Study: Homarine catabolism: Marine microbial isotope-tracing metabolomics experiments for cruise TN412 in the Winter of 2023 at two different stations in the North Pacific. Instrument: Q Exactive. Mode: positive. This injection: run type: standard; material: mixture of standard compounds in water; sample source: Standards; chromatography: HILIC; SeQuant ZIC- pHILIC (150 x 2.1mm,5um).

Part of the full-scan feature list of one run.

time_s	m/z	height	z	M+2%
802	213.087	4.9e4	-	-
802	169.026	4.5e4	-	-
802	304.993	3.0e4	-	-
803	112.040	2.2e5	-	-
803	117.045	1.9e5	-	-
803	140.034	1.6e5	-	-
803	247.003	1.2e5	-	-
803	190.011	5.3e4	-	-
803	105.045	3.0e4	-	-
803	240.073	2.9e4	-	-
803	313.992	2.5e4	-	-
804	311.996	3.6e4	-	-
804	150.019	3.0e4	-	-
804	90.034	2.5e4	-	-
805	95.050	7.0e4	-	-
806	264.975	3.7e4	-	-
807	103.087	7.2e4	-	-
807	182.024	5.0e4	-	-
807	414.981	2.6e4	-	-
808	154.990	9.6e4	-	-
808	136.062	4.8e4	-	-
809	111.039	8.1e4	-	-
809	95.024	7.4e4	-	-
809	349.055	5.0e4	-	-
809	88.022	4.5e4	-	-
809	245.057	4.4e4	-	-
809	131.118	2.9e4	-	-
810	286.071	7.8e4	1	22
810	112.051	3.7e4	-	-
810	150.077	3.3e4	-	-
810	140.021	7.5e4	-	-
810	94.546	7.1e4	-	-
810	93.070	6.0e4	-	-
810	137.984	4.9e4	-	-
811	113.109	7.8e4	-	-
811	124.004	3.8e4	-	-
811	278.995	3.5e4	-	-
811	308.053	2.9e4	-	-
815	198.009	4.0e4	-	-
816	201.039	4.1e4	-	-
819	328.978	2.6e4	-	-
820	97.029	1.5e5	-	-
820	85.077	1.1e5	-	-
821	253.008	2.9e4	-	-
821	139.050	2.5e4	-	-
822	248.053	3.3e4	-	-
822	324.006	3.0e4	-	-
822	294.022	2.9e4	-	-
823	213.016	5.2e4	-	-
824	340.011	3.1e4	-	-
824	140.011	3.0e4	-	-
824	278.063	1.1e5	-	-
824	114.119	6.2e4	-	-
824	116.011	3.7e4	-	-
824	252.996	2.7e4	-	-
825	98.985	1.8e5	-	-
825	261.037	1.3e5	-	-
825	324.033	6.4e4	-	-
825	283.019	5.0e4	-	-
825	365.060	3.2e4	-	-
825	322.999	3.1e4	-	-
825	180.087	2.5e4	-	-
826	308.028	1.3e5	1	16
826	136.022	6.6e4	-	-
826	453.999	3.0e4	1	-
827	95.050	9.0e4	-	-
827	94.546	8.0e4	-	-
827	112.051	5.1e4	-	-
828	212.074	1.2e5	-	-
828	70.066	8.9e4	-	-
828	96.045	7.4e4	-	-
828	97.040	7.2e4	-	-
828	96.056	6.5e4	-	-
828	85.051	5.9e4	-	-
828	159.022	5.7e4	-	-
828	120.056	5.1e4	-	-
828	450.006	3.3e4	-	-
828	70.041	2.8e4	-	-
828	151.035	2.8e4	-	-
828	184.029	2.7e4	-	-
829	60.058	7.2e4	-	-
830	199.006	4.5e4	-	-
831	491.033	8.8e4	-	-
832	94.066	5.3e4	-	-
832	468.017	3.3e4	-	-
832	239.964	3.2e4	-	-
833	81.045	7.2e4	-	-
834	112.051	4.4e4	-	-
834	112.175	2.9e4	-	-
835	428.037	1.4e5	-	-
835	95.050	9.1e4	-	-
835	107.071	4.4e4	-	-
836	239.021	1.6e5	-	-
836	231.983	1.1e5	-	-
836	233.980	4.4e4	-	-
836	108.056	3.4e4	-	-
836	159.065	2.4e4	-	-
837	114.559	2.5e4	-	-
837	94.546	5.3e4	-	-
837	171.959	4.7e4	-	-
837	91.030	3.7e4	-	-
838	112.087	2.3e5	-	-
838	110.072	2.1e5	-	-
838	97.076	2.1e5	-	-
838	60.064	2.0e5	-	-
838	99.056	1.7e5	-	-
838	102.067	1.5e5	-	-
838	140.082	1.4e5	-	-
838	117.066	1.4e5	-	-
838	137.082	1.3e5	-	-
838	126.066	1.1e5	-	-
838	84.056	1.1e5	-	-
838	114.066	9.8e4	-	-
838	87.092	9.2e4	-	-
838	69.045	9.2e4	-	-
838	195.974	8.8e4	-	-
838	128.082	8.1e4	-	-
838	156.077	7.3e4	-	-
838	138.066	6.5e4	-	-
838	96.958	6.3e4	-	-
838	154.097	5.7e4	-	-
838	99.067	5.6e4	-	-
838	100.040	5.6e4	-	-
838	152.082	5.6e4	-	-
838	136.087	5.5e4	-	-
838	142.061	5.4e4	-	-
838	91.051	5.3e4	-	-
838	120.972	5.2e4	-	-
838	115.087	5.1e4	-	-
838	149.082	4.9e4	-	-
838	100.051	4.7e4	-	-
838	128.954	4.6e4	-	-
838	89.035	4.4e4	-	-
838	129.066	4.3e4	-	-
838	109.076	4.2e4	-	-
838	124.051	4.1e4	-	-
838	153.077	3.0e4	-	-
838	115.050	2.8e4	-	-
838	135.067	2.8e4	-	-
838	85.040	2.8e4	-	-
838	219.989	2.7e4	-	-
840	113.109	7.0e4	-	-
840	220.920	3.9e4	-	-
841	119.069	1.4e5	-	-
841	82.538	1.3e5	-	-
841	105.045	3.4e4	-	-
841	354.099	3.3e4	-	-
842	77.039	5.5e4	-	-
842	154.948	5.4e4	-	-
842	160.023	3.9e4	-	-
842	170.027	2.8e4	-	-
843	95.050	1.2e5	-	-
843	219.047	4.0e4	-	-
843	150.027	3.1e4	-	-
844	162.929	2.6e4	-	-
846	101.108	4.1e4	-	-
846	605.009	3.8e4	-	-
846	259.148	3.6e4	-	-
847	178.963	2.6e4	-	-
848	60.058	5.4e4	-	-
849	589.030	1.4e5	1	22
849	94.546	7.0e4	-	-
849	611.013	4.0e4	-	-
849	567.062	2.9e4	-	-
850	422.036	1.2e5	-	-
850	368.098	6.7e4	-	-
850	233.112	4.6e4	-	-
850	141.005	3.6e4	-	-
850	236.074	3.1e4	-	-
851	216.095	5.0e4	-	-
852	157.979	4.5e4	-	-
853	95.050	1.3e5	-	-
853	80.980	2.8e4	-	-
854	114.956	8.5e4	-	-
854	190.956	7.6e4	-	-
854	258.127	2.9e4	-	-
856	236.953	3.0e4	-	-
857	186.944	3.2e4	-	-
858	237.987	1.1e5	-	-
858	241.019	6.4e4	-	-
858	253.965	4.9e4	-	-
858	238.988	4.5e4	-	-
858	239.985	4.5e4	-	-
859	116.002	1.1e5	-	-
859	240.022	6.3e4	-	-
859	75.100	5.9e4	-	-
859	232.984	3.3e4	-	-
859	242.020	2.7e4	-	-
860	179.997	3.5e4	-	-
860	214.971	3.2e4	-	-
860	314.002	3.0e4	-	-
860	83.018	2.8e4	-	-
861	82.538	1.5e5	-	-
861	77.039	3.9e4	-	-
861	142.002	3.1e4	-	-
861	191.957	2.6e4	-	-
862	212.938	3.8e4	-	-
864	353.936	2.9e4	-	-
864	128.082	2.5e4	-	-
865	365.069	5.5e4	-	-
